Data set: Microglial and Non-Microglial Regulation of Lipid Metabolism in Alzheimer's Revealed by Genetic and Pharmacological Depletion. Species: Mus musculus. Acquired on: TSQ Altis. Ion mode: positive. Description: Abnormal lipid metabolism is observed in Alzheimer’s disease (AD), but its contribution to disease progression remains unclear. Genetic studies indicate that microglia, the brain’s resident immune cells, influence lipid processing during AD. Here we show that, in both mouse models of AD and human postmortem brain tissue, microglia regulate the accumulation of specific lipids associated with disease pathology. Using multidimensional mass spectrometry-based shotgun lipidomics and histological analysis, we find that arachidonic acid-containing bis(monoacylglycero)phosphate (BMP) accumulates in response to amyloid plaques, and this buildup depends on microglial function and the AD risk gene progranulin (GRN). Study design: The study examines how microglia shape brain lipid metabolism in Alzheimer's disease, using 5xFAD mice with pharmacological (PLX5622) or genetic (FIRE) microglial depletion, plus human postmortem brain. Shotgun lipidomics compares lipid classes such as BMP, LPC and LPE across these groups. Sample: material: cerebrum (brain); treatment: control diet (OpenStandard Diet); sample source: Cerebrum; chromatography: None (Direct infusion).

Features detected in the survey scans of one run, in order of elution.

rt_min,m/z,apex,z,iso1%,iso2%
0.19,921.7,2.7e5,-,-,-
0.20,888.4,2.4e5,-,-,-
0.20,960.7,2.2e5,-,-,-
0.20,642.7,1.8e5,-,-,-
0.20,614.7,1.6e5,-,-,-
0.20,612.1,1.5e5,-,-,-
0.20,664.0,9.9e4,-,-,-
0.21,645.3,2.8e5,-,-,-
0.21,688.2,2.7e5,-,-,-
0.21,960.3,2.4e5,-,-,-
0.21,720.0,2.2e5,-,-,-
0.21,918.7,2.1e5,-,-,-
0.21,993.7,2.0e5,-,-,-
0.23,940.1,3.1e5,-,-,-
0.23,941.2,3.1e5,-,-,-
0.23,869.0,2.0e5,-,-,-
0.24,620.9,2.8e5,-,-,-
0.24,649.0,1.9e5,-,-,-
0.24,954.4,1.8e5,-,-,-
0.25,632.6,3.3e5,-,-,-
0.25,912.7,3.1e5,-,-,-
0.25,904.9,1.9e5,-,-,-
0.27,710.3,7.8e5,-,-,-
0.27,920.5,4.9e5,-,-,-
0.27,973.8,2.5e5,-,-,-
0.27,932.7,2.1e5,-,-,-
0.27,664.8,1.6e5,-,-,-
0.28,733.7,4.2e5,-,-,-
0.28,899.3,3.8e5,-,-,-
0.28,691.0,3.3e5,-,-,-
0.28,996.8,2.6e5,-,-,-
0.28,984.0,2.4e5,-,-,-
0.28,908.1,2.0e5,-,-,-
0.28,877.2,1.6e5,-,-,-
0.29,744.5,7.1e5,1,57,-
0.29,601.4,3.1e5,-,-,-
0.29,868.2,2.4e5,-,-,-
0.29,995.8,2.3e5,-,-,-
0.29,718.0,1.9e5,-,-,-
0.31,828.7,7.3e5,-,-,-
